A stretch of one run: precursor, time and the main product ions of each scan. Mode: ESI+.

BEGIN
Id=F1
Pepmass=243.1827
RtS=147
Ion m/z | Abundance
102.091 | 100
123.116 | 39
110.069 | 26
154.071 | 22
130.066 | 20
84.079 | 18
128.106 | 17
120.081 | 13
129.100 | 13
93.045 | 12
129.064 | 10
152.103 | 10
141.079 | 10
91.054 | 9
END

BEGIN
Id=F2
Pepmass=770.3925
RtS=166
Ion m/z | Abundance
215.139 | 100
116.070 | 92
173.128 | 57
201.123 | 39
316.185 | 36
455.214 | 14
244.129 | 11
216.143 | 9
169.133 | 8
213.087 | 8
317.189 | 7
332.142 | 7
202.126 | 7
229.152 | 7
END

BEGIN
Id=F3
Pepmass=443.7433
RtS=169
Ion m/z | Abundance
235.119 | 100
217.119 | 67
363.177 | 33
314.171 | 28
166.061 | 16
110.071 | 16
391.173 | 12
266.125 | 12
236.122 | 11
207.124 | 10
294.121 | 9
183.148 | 8
276.109 | 8
208.109 | 7
END

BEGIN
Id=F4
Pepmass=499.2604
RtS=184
Ion m/z | Abundance
217.119 | 100
474.211 | 89
346.151 | 53
314.171 | 52
363.178 | 48
446.215 | 31
110.071 | 29
191.083 | 28
475.213 | 20
266.125 | 19
155.093 | 15
318.156 | 15
181.098 | 14
347.154 | 12
END

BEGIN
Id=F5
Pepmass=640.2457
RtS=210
Ion m/z | Abundance
576.246 | 100
640.244 | 65
577.247 | 31
427.258 | 30
314.173 | 15
479.194 | 14
326.210 | 12
380.160 | 9
229.156 | 9
315.175 | 9
330.205 | 9
183.149 | 8
382.176 | 7
480.195 | 7
END

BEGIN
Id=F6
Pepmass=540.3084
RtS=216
Ion m/z | Abundance
215.139 | 100
200.139 | 68
155.118 | 20
308.197 | 17
211.143 | 17
409.243 | 17
141.102 | 14
183.149 | 13
183.113 | 13
537.303 | 11
294.180 | 10
86.096 | 9
391.234 | 9
230.114 | 9
END

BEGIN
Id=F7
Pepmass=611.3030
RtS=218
Ion m/z | Abundance
284.124 | 100
415.217 | 94
155.081 | 67
183.149 | 59
213.123 | 59
187.072 | 40
215.139 | 37
243.132 | 32
320.160 | 32
230.112 | 31
211.144 | 30
609.314 | 30
229.156 | 25
416.218 | 21
END

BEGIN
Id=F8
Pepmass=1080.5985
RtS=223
Ion m/z | Abundance
852.482 | 100
1080.596 | 97
853.487 | 53
866.463 | 44
638.355 | 33
308.197 | 27
765.411 | 22
867.472 | 22
639.349 | 17
230.118 | 17
409.242 | 16
537.304 | 16
360.188 | 14
215.137 | 14
END

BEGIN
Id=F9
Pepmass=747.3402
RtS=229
Ion m/z | Abundance
244.167 | 100
747.339 | 76
357.113 | 33
226.155 | 16
147.113 | 15
245.169 | 13
129.102 | 8
232.064 | 8
329.116 | 6
358.115 | 6
217.133 | 5
229.155 | 4
260.059 | 4
391.235 | 4
END

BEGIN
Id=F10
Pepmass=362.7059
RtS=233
Ion m/z | Abundance
183.149 | 100
217.133 | 75
156.138 | 54
116.070 | 53
155.081 | 53
245.128 | 37
127.087 | 17
252.134 | 14
302.150 | 14
120.081 | 13
257.126 | 11
337.223 | 9
218.137 | 8
314.185 | 7
END

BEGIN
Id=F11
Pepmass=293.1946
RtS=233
Ion m/z | Abundance
230.107 | 100
212.096 | 74
194.085 | 53
248.114 | 44
186.130 | 25
171.072 | 22
235.112 | 20
154.068 | 20
167.059 | 19
193.081 | 19
195.088 | 18
213.097 | 17
138.125 | 16
269.973 | 15
END

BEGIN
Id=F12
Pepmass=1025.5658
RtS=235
Ion m/z | Abundance
827.431 | 100
1025.564 | 72
781.458 | 45
828.432 | 44
583.323 | 42
782.463 | 19
829.430 | 13
653.399 | 12
455.266 | 11
245.113 | 11
342.180 | 11
584.327 | 10
373.171 | 8
148.058 | 7
END

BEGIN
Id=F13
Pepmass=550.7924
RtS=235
Ion m/z | Abundance
230.113 | 100
337.222 | 47
155.081 | 42
136.075 | 36
183.149 | 27
213.087 | 26
217.133 | 22
235.144 | 19
245.128 | 18
252.135 | 17
365.218 | 15
239.174 | 12
263.138 | 10
231.115 | 10
END

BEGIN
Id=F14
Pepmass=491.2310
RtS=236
Ion m/z | Abundance
213.123 | 100
251.120 | 17
116.070 | 16
206.098 | 14
214.126 | 13
120.081 | 7
104.053 | 6
279.113 | 4
217.132 | 2
130.065 | 2
END

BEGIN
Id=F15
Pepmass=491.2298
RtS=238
Ion m/z | Abundance
213.122 | 100
116.070 | 31
214.126 | 20
251.119 | 18
120.081 | 17
206.098 | 14
136.075 | 10
130.064 | 8
183.147 | 8
217.134 | 8
229.152 | 8
195.110 | 7
104.051 | 7
102.091 | 6
END

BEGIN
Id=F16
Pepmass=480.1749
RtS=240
Ion m/z | Abundance
367.090 | 100
480.173 | 97
478.214 | 76
116.069 | 59
251.133 | 56
130.051 | 53
217.132 | 50
120.081 | 48
407.692 | 46
229.153 | 42
282.093 | 40
372.178 | 39
132.086 | 36
312.143 | 33
END

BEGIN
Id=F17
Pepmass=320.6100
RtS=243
Ion m/z | Abundance
274.098 | 100
167.081 | 52
172.028 | 36
154.018 | 35
301.084 | 33
251.096 | 29
265.098 | 25
190.037 | 25
171.046 | 25
104.053 | 24
174.049 | 23
302.085 | 23
228.100 | 22
273.089 | 20
END

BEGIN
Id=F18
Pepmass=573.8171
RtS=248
Ion m/z | Abundance
474.744 | 100
187.109 | 76
171.151 | 74
229.156 | 67
475.249 | 62
361.199 | 60
183.151 | 56
572.313 | 52
431.264 | 52
116.071 | 46
245.126 | 46
244.134 | 45
264.145 | 44
360.201 | 42
END

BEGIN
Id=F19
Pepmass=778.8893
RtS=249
Ion m/z | Abundance
229.157 | 100
129.104 | 15
212.106 | 12
300.195 | 11
230.162 | 10
183.151 | 9
430.177 | 9
159.093 | 8
360.194 | 8
227.105 | 8
276.173 | 7
326.207 | 7
84.083 | 7
230.116 | 7
END

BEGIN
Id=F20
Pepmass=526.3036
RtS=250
Ion m/z | Abundance
171.091 | 100
227.154 | 97
215.140 | 79
395.230 | 68
312.170 | 50
413.221 | 48
181.098 | 39
158.084 | 35
268.145 | 34
284.180 | 34
144.082 | 29
526.300 | 25
199.088 | 24
228.159 | 18
END

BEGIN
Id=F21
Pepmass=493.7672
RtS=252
Ion m/z | Abundance
116.070 | 100
136.074 | 96
183.147 | 69
337.222 | 68
217.133 | 63
245.127 | 62
235.142 | 58
155.080 | 58
365.210 | 43
252.132 | 37
399.200 | 36
240.167 | 27
110.069 | 20
156.077 | 20
END

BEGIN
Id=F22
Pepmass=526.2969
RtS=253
Ion m/z | Abundance
526.291 | 100
171.091 | 88
227.155 | 77
116.074 | 59
86.094 | 53
183.148 | 51
184.075 | 51
129.103 | 44
159.092 | 42
395.224 | 41
110.070 | 40
136.071 | 38
245.137 | 38
421.150 | 36
END

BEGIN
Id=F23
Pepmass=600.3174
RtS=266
Ion m/z | Abundance
360.193 | 100
245.140 | 72
183.149 | 60
263.141 | 53
247.122 | 52
211.144 | 41
229.156 | 36
275.113 | 32
326.206 | 30
246.144 | 27
361.194 | 27
116.070 | 24
274.134 | 20
213.160 | 19
END

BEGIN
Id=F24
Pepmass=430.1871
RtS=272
Ion m/z | Abundance
394.194 | 100
394.700 | 50
310.147 | 41
345.667 | 38
430.183 | 36
301.145 | 36
272.134 | 35
359.667 | 33
381.184 | 30
267.117 | 23
86.094 | 22
385.180 | 21
276.122 | 20
346.173 | 20
END

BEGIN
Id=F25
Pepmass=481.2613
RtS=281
Ion m/z | Abundance
481.261 | 100
130.065 | 12
259.081 | 12
254.108 | 11
463.194 | 10
234.127 | 10
331.134 | 9
132.079 | 8
293.128 | 8
275.154 | 8
382.170 | 8
84.081 | 8
197.136 | 8
275.121 | 8
END

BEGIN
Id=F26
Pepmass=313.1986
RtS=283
Ion m/z | Abundance
185.072 | 100
313.201 | 62
206.055 | 57
167.060 | 56
273.136 | 45
178.064 | 30
271.147 | 27
149.059 | 23
154.073 | 21
268.105 | 17
257.101 | 17
188.047 | 15
205.139 | 15
155.111 | 15
END

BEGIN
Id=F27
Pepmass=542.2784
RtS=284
Ion m/z | Abundance
155.081 | 100
136.076 | 64
312.152 | 60
337.221 | 60
365.214 | 60
475.215 | 55
358.191 | 53
183.148 | 53
229.151 | 47
466.228 | 41
213.086 | 40
245.130 | 40
217.131 | 36
233.135 | 35
END

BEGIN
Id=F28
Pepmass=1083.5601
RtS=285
Ion m/z | Abundance
1083.551 | 100
365.221 | 26
183.150 | 19
337.221 | 18
366.220 | 17
1056.547 | 15
261.090 | 15
343.182 | 13
130.068 | 13
159.090 | 13
747.406 | 13
463.273 | 12
720.335 | 11
252.147 | 11
END

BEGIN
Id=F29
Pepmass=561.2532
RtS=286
Ion m/z | Abundance
525.760 | 100
441.215 | 81
525.260 | 71
561.251 | 67
394.691 | 35
116.069 | 26
384.667 | 25
526.253 | 25
263.139 | 24
498.728 | 24
438.664 | 21
526.770 | 21
394.195 | 21
392.173 | 21
END

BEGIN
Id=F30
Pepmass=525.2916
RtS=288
Ion m/z | Abundance
525.286 | 100
364.140 | 12
376.144 | 11
175.090 | 11
262.055 | 9
151.988 | 9
356.173 | 9
84.083 | 9
386.906 | 9
282.109 | 9
205.077 | 9
154.159 | 8
87.042 | 8
523.264 | 8
END

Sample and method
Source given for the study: environmental samples
Mass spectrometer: maXis
Preparation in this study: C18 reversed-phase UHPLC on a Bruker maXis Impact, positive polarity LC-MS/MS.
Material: bacterial isolate
Setting: cave
Study: Cave Bacteria Metabolic Profiling
Repository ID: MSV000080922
